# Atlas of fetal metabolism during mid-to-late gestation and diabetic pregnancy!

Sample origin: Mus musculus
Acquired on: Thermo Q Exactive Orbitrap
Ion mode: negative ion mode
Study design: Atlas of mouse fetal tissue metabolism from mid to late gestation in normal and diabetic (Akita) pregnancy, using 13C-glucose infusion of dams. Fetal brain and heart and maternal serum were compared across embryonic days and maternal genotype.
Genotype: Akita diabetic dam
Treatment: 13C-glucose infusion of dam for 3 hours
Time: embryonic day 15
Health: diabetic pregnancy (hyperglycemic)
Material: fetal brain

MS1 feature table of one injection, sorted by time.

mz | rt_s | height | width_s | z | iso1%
322.1133 | 273 | 9.4e4 | 31 | - | -
411.1257 | 273 | 5.7e4 | 31 | - | -
270.1011 | 273 | 5.3e4 | 25 | - | -
308.0726 | 273 | 4.6e4 | 16 | - | -
304.0515 | 273 | 3.9e4 | 28 | - | -
132.0473 | 273 | 3.1e4 | 25 | - | -
264.0731 | 273 | 1.9e4 | 19 | - | -
213.9755 | 273 | 1.9e4 | 19 | - | -
235.9526 | 276 | 1.7e5 | 19 | - | -
183.0271 | 276 | 1.4e5 | 57 | - | -
158.1172 | 276 | 1.1e5 | 31 | 1 | 16
130.1247 | 276 | 1.0e5 | 25 | - | -
176.0552 | 276 | 1.0e5 | 28 | - | -
152.0228 | 276 | 9.1e4 | 28 | - | -
280.0776 | 276 | 8.0e4 | 15 | - | -
146.9646 | 276 | 7.0e4 | 12 | - | -
131.0439 | 276 | 6.8e4 | 31 | - | -
236.9789 | 276 | 6.1e4 | 19 | - | -
310.0956 | 276 | 4.7e4 | 31 | - | -
184.9511 | 276 | 4.5e4 | 37 | - | -
201.1120 | 276 | 3.8e4 | 28 | - | -
283.0878 | 276 | 3.7e4 | 15 | - | -
130.0658 | 276 | 3.7e4 | 22 | - | -
160.1238 | 276 | 3.6e4 | 25 | - | -
130.0926 | 276 | 3.4e4 | 31 | - | -
273.0754 | 276 | 3.0e4 | 16 | - | -
281.0812 | 276 | 2.9e4 | 13 | - | -
447.2082 | 276 | 2.6e4 | 28 | - | -
386.1194 | 276 | 2.2e4 | 22 | - | -
282.0844 | 276 | 2.2e4 | 13 | - | -
393.0709 | 276 | 1.6e4 | 15 | - | -
286.0898 | 276 | 1.5e4 | 16 | - | -
182.9910 | 279 | 1.6e5 | 31 | - | -
236.0038 | 279 | 1.1e5 | 34 | - | -
144.9740 | 279 | 8.0e4 | 78 | - | -
179.0654 | 279 | 4.0e4 | 28 | - | -
150.0157 | 279 | 2.9e4 | 22 | - | -
300.1191 | 279 | 2.3e4 | 22 | - | -
182.0481 | 279 | 2.2e4 | 19 | - | -
128.0501 | 279 | 2.0e4 | 15 | - | -
339.1221 | 279 | 2.0e4 | 15 | - | -
185.0918 | 279 | 1.9e4 | 35 | - | -
444.1971 | 279 | 1.8e4 | 25 | - | -
202.1073 | 282 | 1.5e5 | 37 | - | -
156.0117 | 282 | 1.2e5 | 28 | - | -
281.0980 | 282 | 8.8e4 | 19 | - | -
130.1262 | 282 | 7.0e4 | 28 | - | -
151.9523 | 282 | 6.9e4 | 28 | - | -
250.0673 | 282 | 5.2e4 | 19 | - | -
280.0851 | 282 | 4.6e4 | 31 | - | -
184.0968 | 282 | 4.5e4 | 31 | - | -
348.0900 | 282 | 4.2e4 | 31 | - | -
136.0060 | 282 | 4.2e4 | 28 | - | -
266.1148 | 282 | 4.0e4 | 35 | - | -
131.0828 | 282 | 4.0e4 | 31 | - | -
390.1325 | 282 | 3.4e4 | 28 | - | -
158.0185 | 282 | 3.3e4 | 25 | - | -
158.0808 | 282 | 3.3e4 | 47 | - | -
489.2369 | 282 | 2.5e4 | 19 | - | -
220.1180 | 282 | 2.4e4 | 28 | - | -
142.9947 | 282 | 2.0e4 | 28 | - | -
311.0991 | 282 | 2.0e4 | 19 | - | -
215.1027 | 282 | 1.8e4 | 15 | - | -
253.0304 | 282 | 1.8e4 | 25 | - | -
100.0025 | 282 | 1.7e4 | 40 | - | -
132.9657 | 282 | 1.5e4 | 75 | - | -
264.1081 | 285 | 1.1e5 | 35 | 1 | 17
253.0492 | 285 | 1.1e5 | 28 | - | -
184.9667 | 285 | 7.9e4 | 62 | - | -
157.0151 | 285 | 6.3e4 | 28 | - | -
301.9995 | 285 | 5.7e4 | 38 | - | -
145.9973 | 285 | 4.1e4 | 28 | - | -
189.0868 | 285 | 3.5e4 | 25 | - | -
159.0285 | 285 | 3.5e4 | 28 | - | -
187.0597 | 285 | 2.0e4 | 37 | - | -
131.0084 | 285 | 1.9e4 | 12 | - | -
244.1181 | 285 | 1.9e4 | 22 | - | -
195.0432 | 288 | 2.1e5 | 21 | 1 | 16
198.0535 | 288 | 6.5e4 | 21 | - | -
392.1117 | 288 | 6.5e4 | 16 | - | -
248.0766 | 288 | 6.3e4 | 44 | - | -
182.9983 | 288 | 4.3e4 | 72 | - | -
210.0430 | 288 | 4.1e4 | 28 | - | -
317.0995 | 288 | 3.6e4 | 25 | - | -
204.1142 | 288 | 3.4e4 | 37 | - | -
127.0498 | 288 | 3.3e4 | 19 | - | -
134.0809 | 288 | 3.3e4 | 28 | - | -
147.9945 | 288 | 2.1e4 | 18 | - | -
185.0442 | 288 | 1.7e4 | 28 | - | -
230.9853 | 288 | 1.7e4 | 78 | - | -
243.0865 | 288 | 1.5e4 | 47 | - | -
116.0338 | 291 | 2.7e5 | 59 | - | -
126.0182 | 291 | 2.1e5 | 25 | - | -
150.0381 | 291 | 1.7e5 | 22 | - | -
322.0078 | 291 | 1.6e5 | 18 | - | -
390.1145 | 291 | 1.1e5 | 15 | - | -
188.0351 | 291 | 7.5e4 | 18 | - | -
244.0307 | 291 | 6.5e4 | 16 | - | -
148.0904 | 291 | 4.8e4 | 15 | - | -
148.0228 | 291 | 4.7e4 | 22 | - | -
139.0134 | 291 | 4.3e4 | 28 | - | -
209.0402 | 291 | 4.2e4 | 18 | - | -
283.1325 | 291 | 4.2e4 | 22 | - | -
319.0758 | 291 | 3.6e4 | 13 | - | -
148.0363 | 291 | 3.5e4 | 13 | - | -
100.0389 | 291 | 3.4e4 | 34 | - | -
232.0251 | 291 | 3.2e4 | 13 | - | -
166.1097 | 291 | 3.0e4 | 43 | - | -
337.0869 | 291 | 2.9e4 | 22 | - | -
147.0416 | 291 | 2.7e4 | 19 | - | -
165.0754 | 291 | 2.7e4 | 22 | - | -
265.1222 | 291 | 2.6e4 | 13 | - | -
118.0405 | 291 | 2.2e4 | 13 | - | -
233.0771 | 291 | 2.2e4 | 31 | - | -
418.1817 | 291 | 2.2e4 | 69 | - | -
215.0915 | 291 | 2.1e4 | 37 | - | -
138.9861 | 291 | 2.0e4 | 81 | - | -
145.0604 | 291 | 1.9e4 | 25 | - | -
134.9716 | 291 | 1.8e4 | 60 | - | -
284.1438 | 291 | 1.5e4 | 18 | - | -
114.9348 | 291 | 1.4e4 | 40 | - | -
267.0728 | 294 | 2.0e5 | 28 | 1 | 15
74.0233 | 294 | 1.5e5 | 25 | - | -
320.0100 | 294 | 1.4e5 | 22 | - | -
293.0982 | 294 | 7.5e4 | 19 | - | -
104.0338 | 294 | 5.5e4 | 22 | - | -
182.0115 | 294 | 5.1e4 | 28 | - | -
168.0265 | 294 | 4.6e4 | 22 | - | -
278.1238 | 294 | 4.3e4 | 28 | - | -
320.0612 | 294 | 3.7e4 | 25 | - | -
357.1328 | 294 | 2.6e4 | 18 | - | -
266.0623 | 294 | 2.5e4 | 15 | - | -
296.0726 | 294 | 2.2e4 | 13 | - | -
257.9238 | 294 | 2.0e4 | 37 | - | -
317.9941 | 294 | 2.0e4 | 15 | - | -
82.0284 | 294 | 2.0e4 | 15 | - | -
219.0975 | 294 | 1.9e4 | 16 | - | -
110.0233 | 294 | 1.8e4 | 81 | - | -
231.0223 | 294 | 1.7e4 | 13 | - | -
153.0292 | 294 | 1.7e4 | 18 | - | -
203.0662 | 298 | 2.3e5 | 25 | 1 | 15
320.1604 | 298 | 1.5e5 | 15 | - | -
130.0496 | 298 | 7.5e4 | 44 | - | -
146.0647 | 298 | 7.0e4 | 19 | - | -
126.9036 | 298 | 6.3e4 | 19 | - | -
209.0227 | 298 | 5.2e4 | 19 | - | -
184.9889 | 298 | 4.8e4 | 91 | - | -
94.9891 | 298 | 3.2e4 | 150 | - | -
134.0267 | 298 | 3.2e4 | 19 | - | -
148.0631 | 298 | 2.9e4 | 18 | - | -
176.0009 | 298 | 2.8e4 | 25 | - | -
216.0980 | 298 | 2.3e4 | 53 | - | -
152.0702 | 298 | 1.9e4 | 132 | - | -
232.9236 | 298 | 1.9e4 | 18 | - | -
94.9822 | 298 | 1.8e4 | 112 | - | -
211.1078 | 298 | 1.5e4 | 28 | - | -
272.0178 | 298 | 1.5e4 | 15 | - | -
225.0634 | 300 | 2.0e5 | 22 | 1 | 16
182.9911 | 300 | 1.4e5 | 22 | - | -
298.9556 | 300 | 1.0e5 | 15 | - | -
414.1693 | 300 | 1.0e5 | 19 | 1 | 25
369.0597 | 300 | 5.9e4 | 12 | - | -
225.0543 | 300 | 5.9e4 | 69 | - | -
182.0557 | 300 | 5.6e4 | 15 | - | -
184.9337 | 300 | 5.1e4 | 31 | - | -
124.9749 | 300 | 4.2e4 | 12 | - | -
185.0205 | 300 | 4.0e4 | 22 | - | -
404.1662 | 300 | 3.8e4 | 43 | - | -
206.0764 | 300 | 3.8e4 | 22 | - | -
125.0054 | 300 | 3.4e4 | 15 | - | -
241.0375 | 300 | 3.4e4 | 15 | - | -
265.0563 | 300 | 2.9e4 | 15 | - | -
171.0399 | 300 | 2.5e4 | 81 | - | -
158.1254 | 300 | 1.9e4 | 78 | - | -
199.0050 | 304 | 1.9e5 | 28 | - | -
346.0898 | 304 | 1.4e5 | 15 | - | -
199.0639 | 304 | 1.3e5 | 19 | - | -
182.9736 | 304 | 1.0e5 | 154 | - | -
99.0072 | 304 | 5.6e4 | 43 | - | -
387.1162 | 304 | 5.2e4 | 12 | - | -
316.1156 | 304 | 4.7e4 | 18 | - | -
329.0651 | 304 | 4.2e4 | 12 | - | -
315.0381 | 304 | 4.0e4 | 15 | - | -
338.0722 | 304 | 3.8e4 | 18 | - | -
116.0491 | 304 | 3.7e4 | 22 | - | -
299.0069 | 304 | 3.7e4 | 18 | - | -
180.0323 | 304 | 3.6e4 | 22 | - | -
125.9895 | 304 | 2.9e4 | 15 | - | -
230.1025 | 304 | 2.3e4 | 43 | - | -
389.0838 | 307 | 2.7e5 | 16 | - | -
199.0454 | 307 | 2.0e5 | 25 | - | -
198.9607 | 307 | 1.4e5 | 12 | - | -
380.9876 | 307 | 1.3e5 | 34 | - | -
425.1085 | 307 | 1.1e5 | 22 | 1 | 17
259.1292 | 307 | 1.1e5 | 28 | - | -
403.1111 | 307 | 1.1e5 | 18 | - | -
80.9728 | 307 | 1.0e5 | 12 | - | -
155.0447 | 307 | 7.6e4 | 34 | - | -
344.0741 | 307 | 6.7e4 | 12 | - | -
199.0733 | 307 | 6.0e4 | 22 | - | -
243.0324 | 307 | 5.3e4 | 25 | - | -
347.0172 | 307 | 4.8e4 | 22 | - | -
417.1269 | 307 | 4.4e4 | 12 | - | -
379.9913 | 307 | 4.2e4 | 34 | - | -
125.0270 | 307 | 3.5e4 | 12 | - | -
433.1215 | 307 | 3.4e4 | 16 | - | -
437.1680 | 307 | 3.1e4 | 22 | - | -
392.0775 | 307 | 3.1e4 | 22 | - | -
203.1581 | 307 | 2.9e4 | 18 | - | -
152.0340 | 307 | 2.0e4 | 43 | - | -
282.2794 | 307 | 1.9e4 | 25 | - | -
199.0675 | 310 | 2.5e5 | 28 | - | -
199.0288 | 310 | 2.5e5 | 28 | - | -
325.0353 | 310 | 2.3e5 | 19 | - | -
199.1105 | 310 | 2.2e5 | 28 | - | -
122.9743 | 310 | 1.9e5 | 79 | - | -
352.0464 | 310 | 5.5e4 | 12 | - | -
199.0162 | 310 | 5.2e4 | 25 | - | -
199.0597 | 310 | 3.9e4 | 22 | - | -
293.1136 | 310 | 3.4e4 | 28 | - | -
182.9436 | 310 | 2.9e4 | 47 | - | -
399.1685 | 310 | 2.6e4 | 16 | - | -
277.0143 | 310 | 2.1e4 | 22 | - | -
80.0103 | 310 | 1.8e4 | 87 | - | -
113.0593 | 310 | 1.8e4 | 38 | - | -
410.1243 | 313 | 2.7e5 | 31 | - | -
407.0673 | 313 | 2.5e5 | 19 | 1 | 14
225.0330 | 313 | 1.4e5 | 28 | - | -
182.9380 | 313 | 9.3e4 | 16 | - | -
373.0530 | 313 | 8.9e4 | 34 | - | -
302.0142 | 313 | 7.8e4 | 31 | - | -
477.0584 | 313 | 7.2e4 | 22 | - | -
406.0714 | 313 | 6.2e4 | 19 | - | -
154.0495 | 313 | 6.1e4 | 28 | - | -
203.0295 | 313 | 4.2e4 | 19 | - | -
422.1422 | 313 | 4.2e4 | 28 | - | -
242.0426 | 313 | 4.0e4 | 28 | - | -
629.0930 | 313 | 3.7e4 | 16 | - | -
511.0402 | 313 | 3.5e4 | 16 | - | -
425.0778 | 313 | 3.2e4 | 13 | - | -
336.0849 | 313 | 3.1e4 | 22 | - | -
493.0211 | 313 | 2.7e4 | 13 | - | -
344.0281 | 313 | 2.5e4 | 38 | - | -
324.9924 | 313 | 2.2e4 | 31 | - | -
363.0705 | 313 | 2.2e4 | 19 | - | -
581.0320 | 313 | 2.1e4 | 12 | - | -
243.1452 | 313 | 2.0e4 | 19 | - | -
297.1519 | 313 | 1.9e4 | 16 | - | -
158.0446 | 313 | 1.9e4 | 56 | - | -
323.0198 | 313 | 1.8e4 | 16 | - | -
199.0464 | 316 | 2.2e5 | 22 | - | -
317.0173 | 316 | 2.2e5 | 22 | - | -
621.1079 | 316 | 1.6e5 | 19 | 1 | 22
183.0294 | 316 | 1.1e5 | 31 | - | -
199.0495 | 316 | 8.7e4 | 28 | - | -
503.0548 | 316 | 7.9e4 | 25 | - | -
199.0762 | 316 | 7.3e4 | 25 | - | -
190.9920 | 316 | 6.8e4 | 22 | - | -
199.0554 | 316 | 6.7e4 | 16 | - | -
610.1681 | 316 | 6.3e4 | 22 | - | -
450.9787 | 316 | 6.2e4 | 41 | - | -
443.0453 | 316 | 5.9e4 | 28 | - | -
643.0899 | 316 | 5.1e4 | 19 | - | -
236.9925 | 316 | 5.1e4 | 31 | - | -
429.0489 | 316 | 4.9e4 | 25 | - | -
437.0375 | 316 | 3.8e4 | 25 | - | -
379.0145 | 316 | 3.8e4 | 60 | - | -
224.0368 | 316 | 3.8e4 | 28 | - | -
78.9571 | 316 | 3.6e4 | 31 | - | -
94.9913 | 316 | 3.3e4 | 100 | - | -
381.0663 | 316 | 2.7e4 | 28 | - | -
160.0237 | 316 | 2.6e4 | 122 | - | -
106.9422 | 316 | 2.1e4 | 69 | - | -
94.9697 | 316 | 1.8e4 | 25 | - | -
297.0138 | 316 | 1.8e4 | 19 | - | -
603.0139 | 316 | 1.7e4 | 19 | - | -
381.0300 | 319 | 2.6e5 | 25 | 1 | 16
399.0501 | 319 | 1.8e5 | 19 | 1 | 15
192.0321 | 319 | 1.3e5 | 50 | 1 | 14
265.0088 | 319 | 8.5e4 | 31 | - | -
191.0257 | 319 | 5.9e4 | 38 | - | -
398.0530 | 319 | 5.6e4 | 19 | - | -
261.0051 | 319 | 5.1e4 | 28 | - | -
632.1507 | 319 | 5.0e4 | 25 | - | -
420.1263 | 319 | 4.6e4 | 34 | - | -
298.9624 | 319 | 4.5e4 | 16 | - | -
217.0148 | 319 | 4.2e4 | 25 | - | -
121.0492 | 319 | 4.1e4 | 22 | - | -
191.0302 | 319 | 4.0e4 | 38 | - | -
175.0615 | 319 | 3.3e4 | 19 | - | -
191.0373 | 319 | 3.2e4 | 63 | - | -
289.0365 | 319 | 2.2e4 | 12 | - | -
433.0193 | 319 | 2.1e4 | 12 | - | -
198.9933 | 319 | 1.8e4 | 16 | - | -
391.0317 | 322 | 2.4e5 | 19 | 1 | 14
390.0790 | 322 | 1.3e5 | 34 | - | -
191.0276 | 322 | 1.0e5 | 38 | - | -
191.0893 | 322 | 8.5e4 | 19 | - | -
373.1007 | 322 | 6.9e4 | 22 | - | -
390.0353 | 322 | 6.5e4 | 12 | - | -
413.0453 | 322 | 5.9e4 | 19 | - | -
254.9945 | 322 | 2.0e4 | 22 | - | -
514.0974 | 322 | 2.0e4 | 31 | - | -
220.1459 | 322 | 1.9e4 | 116 | - | -
168.0571 | 322 | 1.8e4 | 35 | - | -
146.0808 | 325 | 1.3e5 | 28 | - | -
261.0114 | 325 | 4.8e4 | 34 | - | -
388.0802 | 325 | 4.7e4 | 34 | - | -
442.1217 | 325 | 4.2e4 | 19 | - | -
393.1156 | 325 | 4.2e4 | 19 | - | -
110.0344 | 325 | 3.9e4 | 28 | - | -
433.1927 | 325 | 3.3e4 | 28 | - | -
286.9907 | 325 | 2.1e4 | 25 | - | -
453.1644 | 325 | 1.7e4 | 16 | - | -
163.0598 | 328 | 2.6e5 | 25 | 1 | 9
171.0650 | 328 | 1.2e5 | 35 | - | -
351.0701 | 328 | 1.1e5 | 22 | - | -
371.9733 | 328 | 1.0e5 | 47 | - | -
191.0113 | 328 | 1.0e5 | 32 | - | -
191.0465 | 328 | 1.0e5 | 25 | - | -
199.1128 | 328 | 8.3e4 | 13 | - | -
187.0962 | 328 | 8.1e4 | 25 | - | -
116.1031 | 328 | 4.7e4 | 25 | - | -
213.0006 | 328 | 4.4e4 | 38 | - | -
129.0227 | 328 | 4.2e4 | 22 | - | -
129.0128 | 328 | 3.5e4 | 41 | - | -
402.1061 | 328 | 3.0e4 | 28 | - | -
450.9467 | 328 | 2.9e4 | 41 | - | -
279.0977 | 328 | 2.7e4 | 25 | - | -
166.0213 | 328 | 2.4e4 | 141 | - | -
236.0590 | 328 | 2.2e4 | 19 | - | -
465.0874 | 328 | 2.0e4 | 13 | - | -
411.0297 | 328 | 1.9e4 | 28 | - | -
156.1016 | 328 | 1.8e4 | 25 | - | -
305.0007 | 328 | 1.8e4 | 28 | - | -
127.0386 | 328 | 1.7e4 | 50 | - | -
402.9695 | 328 | 1.7e4 | 22 | - | -
152.9944 | 332 | 2.1e5 | 22 | - | -
293.9964 | 332 | 1.6e5 | 51 | - | -
435.0879 | 332 | 1.2e5 | 22 | 1 | 18
190.9891 | 332 | 9.2e4 | 60 | - | -
376.1173 | 332 | 8.6e4 | 25 | - | -
364.9838 | 332 | 6.6e4 | 44 | - | -
343.0522 | 332 | 5.3e4 | 22 | - | -
129.0017 | 332 | 5.1e4 | 63 | - | -
171.0763 | 332 | 4.8e4 | 41 | - | -
116.0746 | 332 | 4.8e4 | 19 | - | -
128.9785 | 332 | 4.5e4 | 31 | - | -
264.0594 | 332 | 4.0e4 | 25 | - | -
295.9931 | 332 | 3.1e4 | 38 | - | -
190.9828 | 332 | 3.0e4 | 28 | - | -
116.0736 | 332 | 2.8e4 | 19 | - | -
412.1083 | 332 | 2.8e4 | 34 | - | -
365.0829 | 332 | 2.4e4 | 16 | - | -
116.0535 | 332 | 2.4e4 | 16 | - | -
166.9561 | 332 | 2.0e4 | 35 | - | -
127.0750 | 332 | 1.8e4 | 44 | - | -
250.9856 | 332 | 1.7e4 | 35 | - | -
159.0284 | 332 | 1.5e4 | 28 | - | -
150.0217 | 332 | 1.5e4 | 19 | - | -
190.9473 | 335 | 8.3e4 | 31 | - | -
148.0615 | 335 | 4.6e4 | 19 | - | -
317.0982 | 335 | 3.5e4 | 22 | - | -
207.0500 | 335 | 2.9e4 | 22 | - | -
454.1486 | 335 | 1.9e4 | 16 | - | -
182.9562 | 338 | 1.2e5 | 113 | - | -
265.0436 | 338 | 5.4e4 | 25 | - | -
391.5702 | 338 | 4.3e4 | 25 | - | -
298.9127 | 338 | 3.7e4 | 35 | - | -
188.9381 | 338 | 2.6e4 | 22 | - | -
377.1411 | 338 | 2.4e4 | 32 | - | -
455.0958 | 338 | 2.4e4 | 16 | - | -
192.0868 | 338 | 2.3e4 | 22 | - | -
345.0215 | 338 | 2.2e4 | 19 | - | -
152.0339 | 338 | 2.2e4 | 60 | - | -
327.0436 | 338 | 2.0e4 | 13 | - | -
308.0981 | 338 | 1.9e4 | 19 | - | -
233.0770 | 341 | 1.0e5 | 25 | - | -
784.1479 | 341 | 9.6e4 | 25 | 1 | 31
150.0407 | 341 | 8.6e4 | 28 | - | -
206.0456 | 341 | 8.3e4 | 50 | - | -
116.0564 | 341 | 6.3e4 | 25 | - | -
122.9661 | 341 | 5.9e4 | 35 | - | -
433.1215 | 341 | 4.9e4 | 19 | - | -
302.1349 | 341 | 4.5e4 | 28 | - | -
232.9236 | 341 | 3.1e4 | 44 | - | -
220.9354 | 341 | 2.1e4 | 38 | - | -
140.9767 | 341 | 2.0e4 | 41 | - | -
442.9608 | 341 | 2.0e4 | 28 | - | -
205.1588 | 341 | 1.8e4 | 116 | - | -
336.1192 | 341 | 1.8e4 | 16 | - | -
116.0612 | 344 | 1.7e5 | 13 | - | -
105.0179 | 344 | 1.6e5 | 22 | - | -
250.0359 | 344 | 7.8e4 | 38 | - | -
143.0448 | 344 | 4.4e4 | 25 | - | -
174.9534 | 344 | 2.2e4 | 50 | - | -
342.0420 | 344 | 2.1e4 | 16 | - | -
167.0525 | 344 | 1.9e4 | 72 | - | -
194.9390 | 344 | 1.8e4 | 22 | - | -
324.0563 | 344 | 1.8e4 | 13 | - | -
